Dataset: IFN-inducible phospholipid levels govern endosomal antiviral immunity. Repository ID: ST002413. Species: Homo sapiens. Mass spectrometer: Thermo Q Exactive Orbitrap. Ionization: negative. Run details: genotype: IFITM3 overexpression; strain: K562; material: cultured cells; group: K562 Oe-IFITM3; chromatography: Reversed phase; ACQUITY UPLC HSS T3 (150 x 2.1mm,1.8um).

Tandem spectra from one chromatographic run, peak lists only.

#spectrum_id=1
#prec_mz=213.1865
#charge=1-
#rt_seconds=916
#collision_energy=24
59.012 ... 28.2
61.987 ... 66.4
92.074 ... 9.5
124.958 ... 19.0
169.160 ... 11.2
180.032 ... 9.5
213.186 ... 100.0
$$$$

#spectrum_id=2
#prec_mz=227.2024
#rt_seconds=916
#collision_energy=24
50.054 ... 3.3
59.013 ... 23.7
61.987 ... 16.0
83.024 ... 6.7
90.895 ... 5.0
100.932 ... 10.5
115.920 ... 24.0
158.975 ... 13.4
205.862 ... 5.0
227.202 ... 100.0
$$$$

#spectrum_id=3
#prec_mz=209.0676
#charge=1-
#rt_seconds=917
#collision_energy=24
59.012 ... 28.1
76.969 ... 10.4
89.924 ... 12.3
90.922 ... 11.3
119.962 ... 39.6
121.914 ... 10.2
127.000 ... 34.9
128.035 ... 25.1
141.016 ... 15.8
151.952 ... 11.3
163.952 ... 17.4
164.895 ... 100.0
179.080 ... 8.8
191.056 ... 16.3
206.942 ... 34.3
209.067 ... 64.6
$$$$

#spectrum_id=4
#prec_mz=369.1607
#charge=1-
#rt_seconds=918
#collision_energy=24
56.676 ... 23.7
57.209 ... 26.0
66.005 ... 26.1
67.211 ... 26.5
77.753 ... 27.4
92.074 ... 100.0
140.716 ... 28.8
163.082 ... 31.8
$$$$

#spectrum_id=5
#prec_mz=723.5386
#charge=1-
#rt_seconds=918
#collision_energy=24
91.112 ... 14.3
92.073 ... 25.7
92.077 ... 16.8
100.933 ... 34.0
115.919 ... 90.7
130.058 ... 15.1
158.974 ... 100.0
301.366 ... 18.5
$$$$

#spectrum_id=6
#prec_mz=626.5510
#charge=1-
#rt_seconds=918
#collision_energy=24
59.013 ... 10.3
61.987 ... 100.0
240.987 ... 9.9
251.011 ... 12.0
299.265 ... 10.8
391.397 ... 10.9
409.165 ... 11.8
$$$$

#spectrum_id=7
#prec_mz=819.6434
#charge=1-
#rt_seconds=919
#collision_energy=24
58.975 ... 30.1
102.923 ... 38.6
112.985 ... 76.1
127.000 ... 82.0
166.828 ... 39.3
190.083 ... 47.4
218.035 ... 40.2
336.799 ... 44.9
627.524 ... 100.0
663.127 ... 48.4
$$$$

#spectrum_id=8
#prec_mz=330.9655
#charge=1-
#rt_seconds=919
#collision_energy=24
59.882 ... 42.0
71.678 ... 44.7
83.259 ... 42.5
112.984 ... 100.0
125.416 ... 45.8
131.852 ... 47.9
$$$$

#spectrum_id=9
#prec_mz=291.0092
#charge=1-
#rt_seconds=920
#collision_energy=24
59.013 ... 37.3
127.001 ... 100.0
141.016 ... 39.0
177.968 ... 32.3
207.879 ... 15.5
221.044 ... 15.7
$$$$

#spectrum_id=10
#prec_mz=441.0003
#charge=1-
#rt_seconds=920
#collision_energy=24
50.444 ... 69.5
52.593 ... 65.5
52.708 ... 63.3
59.164 ... 65.5
59.397 ... 78.0
76.702 ... 70.9
82.543 ... 74.2
112.985 ... 89.1
203.526 ... 81.5
260.874 ... 100.0
$$$$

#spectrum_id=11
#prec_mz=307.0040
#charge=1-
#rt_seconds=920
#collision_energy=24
59.012 ... 58.5
61.987 ... 60.6
141.016 ... 95.5
224.907 ... 100.0
269.192 ... 40.6
$$$$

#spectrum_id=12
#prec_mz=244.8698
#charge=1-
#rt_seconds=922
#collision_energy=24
79.045 ... 2.2
90.919 ... 3.0
92.074 ... 2.5
137.953 ... 2.4
161.836 ... 2.6
162.893 ... 3.5
170.917 ... 3.1
224.862 ... 8.5
242.873 ... 100.0
243.196 ... 3.2
244.870 ... 21.7
$$$$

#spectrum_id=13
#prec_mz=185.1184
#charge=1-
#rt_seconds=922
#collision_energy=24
59.012 ... 20.0
67.958 ... 15.8
75.993 ... 13.0
104.034 ... 20.4
121.039 ... 16.2
135.944 ... 65.7
144.861 ... 15.6
156.894 ... 18.9
175.135 ... 15.5
182.858 ... 70.9
185.118 ... 100.0
$$$$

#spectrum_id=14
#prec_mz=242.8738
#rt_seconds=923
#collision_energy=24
162.893 ... 3.4
222.860 ... 7.6
224.862 ... 6.0
240.871 ... 100.0
241.146 ... 3.0
241.182 ... 3.4
241.218 ... 10.7
242.873 ... 90.5
$$$$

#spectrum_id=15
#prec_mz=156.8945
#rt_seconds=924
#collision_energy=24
59.013 ... 14.6
72.991 ... 2.1
78.958 ... 10.6
86.023 ... 1.6
96.959 ... 1.7
96.968 ... 4.0
98.938 ... 1.7
100.933 ... 1.6
113.096 ... 4.2
113.925 ... 2.7
139.075 ... 1.8
154.947 ... 1.9
156.894 ... 100.0
$$$$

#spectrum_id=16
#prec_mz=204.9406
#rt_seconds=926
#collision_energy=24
157.885 ... 3.9
158.885 ... 5.7
159.884 ... 4.7
160.892 ... 33.6
161.893 ... 30.8
162.893 ... 100.0
174.861 ... 2.5
202.904 ... 6.9
202.940 ... 5.6
204.940 ... 20.2
$$$$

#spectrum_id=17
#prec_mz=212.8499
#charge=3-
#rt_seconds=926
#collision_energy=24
178.858 ... 31.5
179.859 ... 39.9
180.859 ... 100.0
181.856 ... 11.5
211.134 ... 2.2
212.849 ... 7.0
$$$$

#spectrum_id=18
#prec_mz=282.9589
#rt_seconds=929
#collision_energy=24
59.012 ... 25.4
78.958 ... 38.5
80.959 ... 11.9
132.922 ... 10.2
200.955 ... 100.0
281.249 ... 90.3
$$$$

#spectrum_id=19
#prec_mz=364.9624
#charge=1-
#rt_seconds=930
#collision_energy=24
59.013 ... 40.2
67.891 ... 35.6
92.023 ... 36.2
104.030 ... 41.1
161.170 ... 40.7
200.956 ... 100.0
282.959 ... 50.0
$$$$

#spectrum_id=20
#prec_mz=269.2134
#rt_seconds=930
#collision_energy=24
59.012 ... 4.9
186.938 ... 3.6
219.861 ... 3.6
234.873 ... 6.2
235.872 ... 2.8
236.870 ... 57.9
237.871 ... 100.0
238.870 ... 51.5
269.214 ... 7.8
$$$$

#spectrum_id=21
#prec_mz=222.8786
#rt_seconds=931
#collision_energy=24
133.138 ... 6.2
135.302 ... 7.3
139.881 ... 7.0
140.291 ... 7.7
141.016 ... 16.0
143.313 ... 7.6
144.353 ... 7.8
146.897 ... 30.5
150.907 ... 8.4
151.269 ... 7.3
159.884 ... 24.2
160.892 ... 16.4
161.883 ... 25.2
161.895 ... 12.5
162.893 ... 100.0
180.884 ... 10.2
189.888 ... 15.9
190.888 ... 47.4
202.328 ... 8.7
217.001 ... 8.7
$$$$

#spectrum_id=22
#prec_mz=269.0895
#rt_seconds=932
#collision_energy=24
59.013 ... 7.8
186.939 ... 2.5
219.861 ... 2.6
234.872 ... 22.0
235.874 ... 2.7
236.871 ... 55.1
237.872 ... 100.0
238.870 ... 16.3
267.233 ... 2.4
$$$$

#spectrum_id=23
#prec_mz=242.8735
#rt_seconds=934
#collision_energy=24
78.958 ... 3.1
114.005 ... 2.4
131.870 ... 2.1
162.893 ... 3.3
172.958 ... 2.4
195.216 ... 2.6
222.859 ... 5.3
224.863 ... 4.7
240.871 ... 100.0
241.181 ... 4.6
241.218 ... 32.2
242.873 ... 84.4
$$$$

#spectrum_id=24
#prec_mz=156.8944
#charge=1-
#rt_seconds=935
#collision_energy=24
57.033 ... 3.6
59.012 ... 19.1
78.958 ... 7.8
96.968 ... 3.2
98.023 ... 2.2
113.096 ... 5.3
113.925 ... 5.7
156.894 ... 100.0
$$$$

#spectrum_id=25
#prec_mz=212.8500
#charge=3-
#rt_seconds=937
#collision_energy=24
50.964 ... 2.6
54.286 ... 2.7
57.996 ... 3.5
59.012 ... 2.9
62.381 ... 2.8
76.581 ... 2.7
92.077 ... 4.1
161.310 ... 3.3
177.880 ... 3.7
178.858 ... 35.0
179.859 ... 39.9
180.859 ... 100.0
181.857 ... 13.1
212.848 ... 7.5
215.367 ... 3.1
374.692 ... 4.2
$$$$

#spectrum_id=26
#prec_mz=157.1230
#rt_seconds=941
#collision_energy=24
59.013 ... 35.3
60.093 ... 4.2
61.944 ... 4.8
78.958 ... 10.1
96.968 ... 12.2
97.065 ... 6.2
100.932 ... 12.0
113.096 ... 15.9
113.925 ... 9.6
115.920 ... 48.8
116.927 ... 7.0
139.892 ... 5.8
157.123 ... 100.0
$$$$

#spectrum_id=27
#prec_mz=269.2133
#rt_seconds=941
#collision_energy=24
58.000 ... 5.1
59.013 ... 54.2
78.958 ... 7.1
186.939 ... 18.4
236.871 ... 54.2
237.871 ... 100.0
238.870 ... 45.8
269.213 ... 53.9
$$$$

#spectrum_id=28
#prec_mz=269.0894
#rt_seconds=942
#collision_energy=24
59.012 ... 56.7
81.933 ... 6.2
186.939 ... 13.0
234.873 ... 12.4
236.186 ... 7.4
236.870 ... 58.2
237.872 ... 100.0
238.870 ... 13.5
242.912 ... 6.7
267.234 ... 10.6
$$$$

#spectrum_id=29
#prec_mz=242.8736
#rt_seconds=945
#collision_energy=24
59.012 ... 7.9
94.010 ... 8.1
115.920 ... 12.6
139.838 ... 7.5
240.871 ... 88.3
241.181 ... 22.2
241.218 ... 100.0
242.873 ... 66.4
$$$$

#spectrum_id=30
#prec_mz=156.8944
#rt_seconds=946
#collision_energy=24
59.013 ... 38.4
60.894 ... 4.8
61.987 ... 5.0
69.970 ... 4.7
78.958 ... 9.2
85.064 ... 5.0
96.968 ... 12.4
97.065 ... 6.2
111.080 ... 7.0
113.096 ... 18.7
113.925 ... 13.5
130.040 ... 6.2
130.931 ... 5.1
139.076 ... 10.3
155.108 ... 5.3
156.894 ... 100.0
$$$$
